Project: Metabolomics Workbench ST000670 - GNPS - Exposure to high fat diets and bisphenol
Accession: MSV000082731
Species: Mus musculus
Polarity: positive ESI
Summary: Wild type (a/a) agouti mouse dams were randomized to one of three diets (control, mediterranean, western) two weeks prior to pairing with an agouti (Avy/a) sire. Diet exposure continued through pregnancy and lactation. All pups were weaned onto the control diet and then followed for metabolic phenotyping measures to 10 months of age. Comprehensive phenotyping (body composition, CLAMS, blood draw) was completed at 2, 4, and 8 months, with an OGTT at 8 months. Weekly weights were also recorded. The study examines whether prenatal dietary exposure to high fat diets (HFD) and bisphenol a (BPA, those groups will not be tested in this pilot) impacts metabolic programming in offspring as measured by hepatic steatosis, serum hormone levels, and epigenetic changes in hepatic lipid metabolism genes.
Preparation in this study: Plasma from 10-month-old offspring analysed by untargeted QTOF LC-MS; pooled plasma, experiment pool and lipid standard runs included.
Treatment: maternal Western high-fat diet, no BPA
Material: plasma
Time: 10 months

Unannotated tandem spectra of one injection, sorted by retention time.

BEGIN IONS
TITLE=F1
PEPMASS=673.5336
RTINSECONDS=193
673.5347 43
667.5154 100
664.4552 59
607.4914 14
597.3975 13
367.2829 12
345.2308 13
341.2365 14
329.2424 63
327.2222 14
END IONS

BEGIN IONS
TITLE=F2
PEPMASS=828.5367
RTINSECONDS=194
828.5381 100
810.5303 2
769.4598 2
727.5480 2
667.5175 17
645.4700 2
607.4941 2
443.2685 3
345.2304 2
184.0723 11
END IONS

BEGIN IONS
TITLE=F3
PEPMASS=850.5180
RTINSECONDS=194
850.5209 73
828.5372 100
791.4437 12
769.4623 4
667.5206 5
667.4532 9
184.0735 10
END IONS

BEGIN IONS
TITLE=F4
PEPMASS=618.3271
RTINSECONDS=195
618.3289 64
602.4689 3
602.3560 100
578.4193 11
559.1685 7
219.1733 4
END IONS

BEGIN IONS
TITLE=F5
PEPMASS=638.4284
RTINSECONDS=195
638.4247 30
618.3313 100
618.1810 83
602.3517 90
593.3436 7
578.4114 9
559.1610 14
558.1806 5
500.1545 7
59.0631 19
END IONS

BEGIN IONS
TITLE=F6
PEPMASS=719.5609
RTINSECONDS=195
719.5576 100
678.2369 10
638.4205 36
618.3264 54
618.1803 34
617.1801 12
602.3519 53
559.1685 18
413.2663 15
184.0717 10
END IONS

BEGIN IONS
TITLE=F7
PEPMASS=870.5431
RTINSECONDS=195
870.5499 100
852.5484 10
811.4651 2
802.5228 26
786.6019 2
786.5251 16
719.5621 3
719.5062 2
618.1926 2
184.0730 15
END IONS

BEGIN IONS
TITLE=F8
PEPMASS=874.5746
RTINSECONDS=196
874.5761 100
870.5488 33
856.5620 7
852.5466 5
820.5485 1
815.4552 1
802.5195 2
786.5211 2
691.4533 2
184.0726 11
END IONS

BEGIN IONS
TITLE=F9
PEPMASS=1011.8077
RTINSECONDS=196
1011.8069 48
946.6468 10
946.5608 8
946.4330 5
874.6229 7
874.5727 40
856.5666 7
727.5352 5
667.5178 57
602.3560 100
END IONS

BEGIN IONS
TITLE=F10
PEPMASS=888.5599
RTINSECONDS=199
888.5573 100
872.5618 88
870.5493 13
854.5533 6
852.5343 14
830.5527 4
812.5425 3
184.0729 15
END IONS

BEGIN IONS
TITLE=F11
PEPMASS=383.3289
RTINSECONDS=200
383.3274 81
367.2812 100
367.2543 5
367.1983 19
365.3189 6
359.2418 14
341.2339 12
93.0694 3
END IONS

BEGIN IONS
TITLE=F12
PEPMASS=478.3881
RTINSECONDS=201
478.3942 65
460.3721 19
449.3541 8
449.3303 28
436.3414 58
391.2853 50
279.1601 17
184.0742 14
149.0212 8
88.1134 100
END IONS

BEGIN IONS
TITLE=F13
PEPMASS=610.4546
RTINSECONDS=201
552.4023 100
534.3914 12
184.0736 33
END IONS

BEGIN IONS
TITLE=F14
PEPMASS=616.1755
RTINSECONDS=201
616.1765 100
610.4512 1
557.1608 13
552.4005 36
534.3877 4
498.1448 2
184.0729 3
END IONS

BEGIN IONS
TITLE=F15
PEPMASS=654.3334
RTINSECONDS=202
654.3427 22
637.3275 100
616.1771 31
581.2776 6
557.1622 7
552.4030 4
END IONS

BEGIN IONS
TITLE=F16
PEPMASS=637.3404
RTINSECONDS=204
637.3341 100
581.2781 13
574.3828 33
525.2137 3
515.3107 20
393.0858 2
369.3340 1
353.1877 8
297.1255 2
165.0305 2
END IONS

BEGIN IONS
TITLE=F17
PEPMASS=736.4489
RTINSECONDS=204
736.4479 100
677.3774 24
676.2266 4
637.3323 43
618.1835 13
617.1784 5
616.1722 3
581.2787 6
553.3860 20
353.1880 3
END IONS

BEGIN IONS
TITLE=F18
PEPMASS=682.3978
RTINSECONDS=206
637.3400 56
581.2756 8
578.4161 100
560.4075 8
353.1864 5
184.0735 10
END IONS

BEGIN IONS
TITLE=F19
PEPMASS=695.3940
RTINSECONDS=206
682.3652 100
640.1987 3
637.3378 39
581.2766 7
580.5375 3
578.4178 10
59.0626 21
END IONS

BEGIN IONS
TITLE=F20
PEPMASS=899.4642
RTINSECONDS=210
899.4628 16
812.5414 100
753.4693 14
676.2305 4
629.4737 13
616.1738 72
184.0735 5
END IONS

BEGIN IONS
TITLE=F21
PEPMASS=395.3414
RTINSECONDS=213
395.3409 13
391.2855 25
378.3157 4
279.1582 8
191.0697 4
167.0342 10
149.0235 100
END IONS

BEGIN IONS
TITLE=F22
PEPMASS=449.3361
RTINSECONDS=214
449.3388 11
413.2664 100
395.3474 6
391.2904 4
301.1418 11
59.0622 27
END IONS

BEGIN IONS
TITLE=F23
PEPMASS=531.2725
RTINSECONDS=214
531.2742 100
478.3851 34
478.3539 6
463.3771 5
449.3355 12
413.2657 26
397.1983 30
133.0856 4
133.0647 20
119.0860 79
END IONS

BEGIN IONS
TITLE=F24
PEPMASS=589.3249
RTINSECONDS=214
589.3262 100
531.3756 4
531.3106 7
531.2757 46
478.3834 14
413.2703 7
411.1792 4
397.2016 5
243.1006 3
59.0631 28
END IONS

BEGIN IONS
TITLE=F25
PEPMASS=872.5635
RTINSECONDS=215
872.5645 100
854.5537 10
836.5615 1
836.5377 1
589.3287 5
531.2725 2
524.3624 1
184.0732 11
END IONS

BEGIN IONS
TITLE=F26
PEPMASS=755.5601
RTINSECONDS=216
755.5569 37
738.5324 34
576.3326 12
531.2763 27
498.2879 55
480.2774 100
462.2663 30
355.2626 8
337.2523 10
126.0213 8
END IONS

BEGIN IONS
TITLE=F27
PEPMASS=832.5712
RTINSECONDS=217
832.5646 100
814.5551 7
803.5366 17
772.5576 2
755.5543 2
498.2859 2
480.2810 3
413.2645 44
301.1389 2
184.0732 13
END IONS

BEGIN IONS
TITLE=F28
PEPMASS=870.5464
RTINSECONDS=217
870.5474 100
852.5425 9
832.5659 28
814.5536 2
812.5272 1
803.5451 2
772.5510 1
413.2646 1
184.0727 12
END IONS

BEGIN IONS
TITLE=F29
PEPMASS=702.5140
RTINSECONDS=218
702.5128 100
616.1800 6
503.2904 6
355.3630 4
355.1102 3
332.3220 2
332.2896 6
184.0726 5
177.0905 32
133.0646 4
END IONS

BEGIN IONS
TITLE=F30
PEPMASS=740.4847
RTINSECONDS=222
740.4827 100
604.4324 32
586.4279 4
436.3443 5
414.2747 2
391.2823 3
382.3001 7
381.2996 8
350.3432 3
184.0730 26
END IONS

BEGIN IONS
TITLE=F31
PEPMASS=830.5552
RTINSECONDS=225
830.5494 100
812.5408 6
670.5057 1
670.3204 2
670.2983 2
653.2809 20
597.2159 4
541.1534 3
381.2983 3
184.0732 13
END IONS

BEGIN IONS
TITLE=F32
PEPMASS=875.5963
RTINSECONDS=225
875.5841 78
857.5652 6
830.5479 100
812.5361 6
788.5362 3
653.2799 4
184.0727 12
END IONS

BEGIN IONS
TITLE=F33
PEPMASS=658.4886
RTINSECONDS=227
658.4882 100
617.1783 11
459.2589 6
393.2913 5
391.2800 2
177.0909 37
151.0266 3
150.0257 4
149.0240 3
133.0650 3
END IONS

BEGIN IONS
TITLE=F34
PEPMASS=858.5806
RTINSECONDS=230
858.5841 100
840.5719 10
822.5645 2
810.5262 33
788.5414 2
751.4516 6
627.4625 6
184.0732 12
END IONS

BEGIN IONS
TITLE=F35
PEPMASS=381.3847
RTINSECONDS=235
381.3820 47
358.3695 4
358.3062 100
358.1998 5
341.0948 16
336.3262 7
319.2971 4
292.9874 5
END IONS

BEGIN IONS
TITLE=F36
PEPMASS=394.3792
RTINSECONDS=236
394.3740 24
377.3238 8
350.3424 100
195.1232 9
152.0281 14
151.0295 18
150.0255 25
149.0218 17
59.0846 6
59.0630 84
END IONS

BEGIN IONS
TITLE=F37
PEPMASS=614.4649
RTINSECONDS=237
614.4606 100
555.1638 16
496.4208 4
496.3739 18
496.3439 23
496.1586 4
478.4005 7
415.2318 7
184.0714 5
177.0906 44
END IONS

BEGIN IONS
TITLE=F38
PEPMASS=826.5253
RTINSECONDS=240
826.5266 69
812.5433 100
436.3430 19
391.2870 7
184.0729 17
END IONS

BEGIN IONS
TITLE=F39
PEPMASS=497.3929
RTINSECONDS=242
497.3914 25
456.3627 60
439.3409 100
415.2735 18
395.3560 17
361.3103 20
351.3242 37
333.3146 40
315.3066 21
184.0747 26
END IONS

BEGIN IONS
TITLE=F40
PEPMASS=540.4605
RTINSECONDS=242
497.4087 18
497.3929 26
497.3693 32
497.3463 100
497.2739 33
439.3385 22
351.3247 37
333.3148 47
184.0715 44
102.1294 37
END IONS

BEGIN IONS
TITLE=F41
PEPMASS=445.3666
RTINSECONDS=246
445.3714 59
427.3573 100
400.3267 11
227.1831 6
219.1412 6
203.1057 7
191.1054 7
184.0748 9
165.0905 54
144.0980 6
END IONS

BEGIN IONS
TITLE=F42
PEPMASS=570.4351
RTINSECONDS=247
570.4349 100
445.3462 5
445.3080 10
445.2442 3
427.3552 7
371.2081 12
177.0906 78
165.0920 3
133.0636 7
END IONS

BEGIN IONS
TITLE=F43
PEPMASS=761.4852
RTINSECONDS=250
761.4856 94
744.4626 10
688.3912 3
479.3840 10
219.1742 100
184.0733 4
179.1080 5
END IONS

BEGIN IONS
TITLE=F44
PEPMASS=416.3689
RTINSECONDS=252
416.3725 100
399.3248 17
399.2742 2
399.2515 5
399.2062 6
381.2955 3
371.3221 8
319.2905 5
299.1635 2
184.0738 9
END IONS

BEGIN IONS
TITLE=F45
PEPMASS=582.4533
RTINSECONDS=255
564.4278 26
562.4508 30
544.4389 14
430.3892 100
352.2486 25
334.2447 12
297.2783 14
186.0749 13
185.0766 20
184.0729 43
END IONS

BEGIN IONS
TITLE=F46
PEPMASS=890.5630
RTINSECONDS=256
890.5628 65
840.5710 100
822.5623 6
818.5874 7
781.4958 13
657.5068 11
184.0731 5
END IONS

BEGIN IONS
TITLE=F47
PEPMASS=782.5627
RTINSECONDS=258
782.5613 100
580.4324 77
562.4200 8
184.0729 26
END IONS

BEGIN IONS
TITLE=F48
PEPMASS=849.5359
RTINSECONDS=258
849.5343 100
831.5622 2
782.5621 29
720.3845 4
664.3228 7
608.2585 28
514.2185 4
219.1734 5
184.0738 4
163.1113 2
END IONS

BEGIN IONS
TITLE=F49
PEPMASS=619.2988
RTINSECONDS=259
619.2947 100
589.2888 15
563.2272 4
560.1699 3
559.1627 2
533.2234 2
417.2148 2
361.1599 3
305.0924 1
117.0114 2
END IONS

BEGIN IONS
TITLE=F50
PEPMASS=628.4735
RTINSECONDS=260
628.4725 100
619.3973 4
619.2936 15
619.1867 7
611.4356 4
610.4503 3
569.3585 48
415.2366 6
177.0910 38
133.0645 4
END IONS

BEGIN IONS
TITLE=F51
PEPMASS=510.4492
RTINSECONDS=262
510.4506 100
492.3564 3
463.3759 26
463.3303 8
445.3898 5
445.3670 8
374.3422 4
184.0712 6
139.0757 4
85.0297 4
END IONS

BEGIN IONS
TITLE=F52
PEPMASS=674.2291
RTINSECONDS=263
674.2305 31
648.1585 5
647.5521 7
647.5094 90
616.1733 76
614.1791 100
606.4493 82
588.4257 6
555.1655 5
184.0737 35
END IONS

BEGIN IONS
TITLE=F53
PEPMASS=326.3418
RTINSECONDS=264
326.3401 100
279.0954 50
237.0682 9
219.0550 24
195.0534 28
195.0176 29
177.0281 6
175.1310 6
173.0509 6
149.0244 21
END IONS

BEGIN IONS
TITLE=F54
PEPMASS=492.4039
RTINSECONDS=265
492.4036 13
475.2949 3
449.3342 20
419.2330 10
413.2636 100
363.1719 9
307.1082 5
301.1372 6
102.1273 14
END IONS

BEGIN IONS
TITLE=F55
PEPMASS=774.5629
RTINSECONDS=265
774.5590 100
756.5517 66
676.2355 4
616.1750 85
559.4727 4
557.1630 17
498.1516 4
184.0730 30
END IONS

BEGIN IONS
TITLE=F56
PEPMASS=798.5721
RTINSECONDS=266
796.5453 100
780.5490 28
774.5547 51
756.5518 50
737.4651 22
616.1743 20
613.4764 16
391.2838 41
184.0738 19
149.0228 14
END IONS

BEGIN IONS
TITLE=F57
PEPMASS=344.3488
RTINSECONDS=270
344.3496 100
340.3480 24
338.3416 30
337.2689 1
327.2015 2
327.0741 7
323.3225 6
321.3148 5
303.3037 5
296.3301 2
END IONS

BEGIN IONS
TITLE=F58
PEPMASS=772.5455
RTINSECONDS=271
772.5493 100
697.6619 3
360.3235 37
338.3412 2
184.0727 16
END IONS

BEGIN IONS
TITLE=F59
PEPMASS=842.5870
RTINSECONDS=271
842.5901 100
840.5725 25
840.4779 2
824.5778 21
822.5619 1
794.5304 2
781.5005 2
772.5461 9
657.5029 2
184.0731 21
END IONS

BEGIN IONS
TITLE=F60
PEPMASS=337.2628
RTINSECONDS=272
321.3392 3
321.3162 100
320.3029 6
303.3021 16
135.1154 5
END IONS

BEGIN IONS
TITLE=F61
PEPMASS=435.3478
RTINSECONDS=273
435.3456 15
338.3413 100
321.3156 20
303.3029 9
296.3296 3
END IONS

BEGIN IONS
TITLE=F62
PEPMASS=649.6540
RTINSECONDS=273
649.6548 9
649.6444 10
435.4027 14
435.3445 61
351.2503 11
338.3407 100
321.3129 23
312.3273 70
303.3021 13
153.0540 12
END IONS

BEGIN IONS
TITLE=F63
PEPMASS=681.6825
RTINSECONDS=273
681.6838 23
673.5273 14
344.3502 100
184.0724 4
END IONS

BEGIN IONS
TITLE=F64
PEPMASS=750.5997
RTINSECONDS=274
750.5999 14
681.6813 16
413.2660 100
344.3502 68
END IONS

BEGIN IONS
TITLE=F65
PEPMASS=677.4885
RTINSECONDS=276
617.1793 24
340.3491 49
339.3457 100
338.3422 52
323.3221 4
322.3188 10
321.3154 5
304.3081 5
END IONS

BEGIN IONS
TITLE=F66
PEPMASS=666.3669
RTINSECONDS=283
666.3687 100
643.2930 15
621.3109 98
565.2477 7
509.1854 10
END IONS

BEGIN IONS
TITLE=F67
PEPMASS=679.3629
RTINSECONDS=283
679.3636 100
666.3680 11
621.3100 27
565.2474 3
509.1848 4
453.1233 1
433.1537 1
59.0634 12
END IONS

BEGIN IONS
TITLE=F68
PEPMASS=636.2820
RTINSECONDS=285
621.3176 4
594.4480 100
576.4372 7
565.2477 24
509.1849 22
453.1216 6
397.3856 6
184.0737 16
END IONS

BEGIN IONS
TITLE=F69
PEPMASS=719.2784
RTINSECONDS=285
719.2759 100
661.5254 81
661.2732 25
624.3137 34
623.3265 4
568.2487 5
512.1925 5
511.1861 5
184.0726 34
99.0928 3
END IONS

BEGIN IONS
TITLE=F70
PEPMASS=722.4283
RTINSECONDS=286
722.4288 100
719.2781 5
621.3101 50
565.2469 2
509.1865 3
102.1287 21
END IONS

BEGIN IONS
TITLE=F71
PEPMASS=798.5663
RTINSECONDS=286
798.5649 100
796.0132 1
780.5522 26
722.4282 26
621.3091 20
565.2470 1
509.1807 2
184.0734 21
END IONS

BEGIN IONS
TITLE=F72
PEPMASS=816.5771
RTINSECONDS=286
816.5756 100
798.5629 18
780.5544 4
722.4285 1
678.4679 1
184.0734 14
END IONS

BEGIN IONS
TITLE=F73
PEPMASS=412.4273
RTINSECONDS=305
412.4266 8
395.3972 4
395.2709 4
383.3288 100
383.2861 4
383.2364 4
314.9690 4
175.1348 6
59.0744 3
59.0629 18
END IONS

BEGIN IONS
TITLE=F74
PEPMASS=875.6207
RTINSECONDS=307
858.5756 100
858.4838 4
817.5803 18
798.5618 33
774.5654 4
673.5168 17
485.3571 3
413.2660 51
184.0737 4
END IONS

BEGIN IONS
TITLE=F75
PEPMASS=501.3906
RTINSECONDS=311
501.3914 51
487.2395 6
483.3770 7
458.4210 100
436.3382 11
417.1563 23
391.2878 4
361.1026 4
343.0967 4
325.3096 16
END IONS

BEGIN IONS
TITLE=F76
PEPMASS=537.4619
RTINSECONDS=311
537.4596 9
501.4412 7
501.3902 88
483.3996 8
483.3805 18
458.4210 100
417.1764 10
325.3127 14
59.0683 10
59.0613 10
END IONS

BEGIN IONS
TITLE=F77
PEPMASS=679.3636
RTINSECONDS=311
679.3606 100
619.1923 12
537.4512 5
537.3330 5
501.3934 31
487.2368 4
483.3820 10
458.4279 36
417.1694 8
59.0629 22
END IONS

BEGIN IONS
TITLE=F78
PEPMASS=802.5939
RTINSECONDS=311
802.5897 100
784.5846 59
782.5632 24
679.3613 7
184.0730 30
END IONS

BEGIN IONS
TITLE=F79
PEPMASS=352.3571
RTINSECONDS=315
352.3572 100
279.1381 4
279.0927 20
219.0553 13
195.0175 12
192.1133 2
183.0367 2
177.0451 4
149.0226 6
86.0965 2
END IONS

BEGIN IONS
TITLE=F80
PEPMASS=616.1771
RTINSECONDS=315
616.1748 100
614.2105 1
599.5001 15
557.1607 9
518.1376 1
511.1815 1
498.1484 1
369.3598 1
352.3545 10
313.2725 1
END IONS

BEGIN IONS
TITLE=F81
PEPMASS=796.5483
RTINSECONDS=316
796.5479 100
723.5387 85
705.5499 3
701.5568 3
664.4636 38
540.4741 30
184.0735 17
END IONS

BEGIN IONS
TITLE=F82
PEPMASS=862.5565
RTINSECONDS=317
862.5505 100
852.6080 10
852.5562 34
835.5262 10
834.5918 5
803.4808 19
800.5768 61
679.4783 9
575.5023 73
184.0727 6
END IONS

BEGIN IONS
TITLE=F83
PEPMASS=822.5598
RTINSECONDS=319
822.5542 100
817.5466 38
782.5065 15
763.4836 16
688.3912 11
632.3329 16
564.3400 46
346.1755 17
219.1741 58
217.1585 8
END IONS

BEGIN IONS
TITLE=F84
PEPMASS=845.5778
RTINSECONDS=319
845.5803 88
842.5883 100
840.5710 9
822.5637 4
219.1747 4
184.0727 12
END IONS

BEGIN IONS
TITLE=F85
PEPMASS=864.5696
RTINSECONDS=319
864.5698 66
845.6717 3
845.5786 100
842.5876 48
840.5773 4
805.4905 11
681.5063 5
564.3417 5
219.1755 5
184.0743 5
END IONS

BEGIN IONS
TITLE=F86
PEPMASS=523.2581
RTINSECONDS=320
523.2592 100
253.1196 7
215.0833 16
159.0803 59
159.0201 8
144.0567 5
131.0871 7
131.0473 5
115.0528 3
107.0501 6
END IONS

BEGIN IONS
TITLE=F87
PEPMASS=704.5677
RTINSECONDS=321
704.5670 100
686.5475 1
631.3198 1
625.5172 18
523.2570 2
339.2881 2
187.0807 2
186.0776 10
185.0764 13
184.0731 27
END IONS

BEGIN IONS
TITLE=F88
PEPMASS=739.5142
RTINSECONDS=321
739.5109 100
704.5667 100
680.4406 19
625.5157 6
186.0770 7
185.0757 8
184.0726 18
END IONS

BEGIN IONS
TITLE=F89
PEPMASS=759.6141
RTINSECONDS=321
739.5143 85
704.5659 26
701.5561 100
680.4439 21
618.4631 5
219.1739 4
185.0770 3
184.0729 60
END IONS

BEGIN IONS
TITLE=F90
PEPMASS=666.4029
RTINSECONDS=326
653.4412 14
621.3454 100
415.1826 5
END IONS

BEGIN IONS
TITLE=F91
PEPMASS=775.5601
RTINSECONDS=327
775.5677 27
711.4927 100
708.4557 4
701.5569 29
683.5469 3
652.4678 12
528.4733 6
184.0735 8
END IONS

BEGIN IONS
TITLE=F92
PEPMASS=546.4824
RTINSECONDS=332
528.3408 7
487.2806 12
485.4315 14
485.3471 100
467.3589 6
453.3957 24
453.3341 18
429.3764 19
341.3029 5
100.1115 16
END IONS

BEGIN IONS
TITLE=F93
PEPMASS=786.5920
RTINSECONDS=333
786.5967 100
769.5615 8
704.5205 70
645.4872 5
601.5159 2
311.3128 7
310.3109 9
184.0733 41
END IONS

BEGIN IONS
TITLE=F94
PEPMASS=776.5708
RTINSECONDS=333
754.5369 100
727.5743 3
717.4464 6
593.4533 7
445.1215 3
371.1030 6
355.0682 7
184.0733 28
END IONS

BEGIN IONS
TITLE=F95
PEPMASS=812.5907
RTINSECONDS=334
812.5942 37
802.5898 26
802.5305 100
776.5227 3
754.5359 42
743.4587 11
619.4659 10
601.5178 7
184.0724 18
END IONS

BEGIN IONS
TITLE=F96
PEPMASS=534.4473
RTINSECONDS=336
534.4525 100
521.5093 9
517.1970 8
517.1640 8
457.1358 13
415.0576 15
364.3306 10
363.1696 10
88.1137 78
88.0778 20
END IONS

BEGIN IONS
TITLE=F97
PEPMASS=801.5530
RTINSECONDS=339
801.5471 87
784.5229 36
728.4601 6
220.1424 5
219.1747 100
203.1434 4
END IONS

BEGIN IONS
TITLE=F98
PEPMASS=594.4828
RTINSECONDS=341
594.4846 56
568.3518 10
551.5032 4
551.3255 100
495.2643 58
439.2020 76
383.1402 34
327.0771 22
END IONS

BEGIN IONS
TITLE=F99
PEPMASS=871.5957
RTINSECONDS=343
854.5662 100
184.0737 41
END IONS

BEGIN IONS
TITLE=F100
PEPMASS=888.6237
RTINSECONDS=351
888.6151 13
830.5681 100
628.5363 65
627.5327 10
341.3044 4
184.0732 22
END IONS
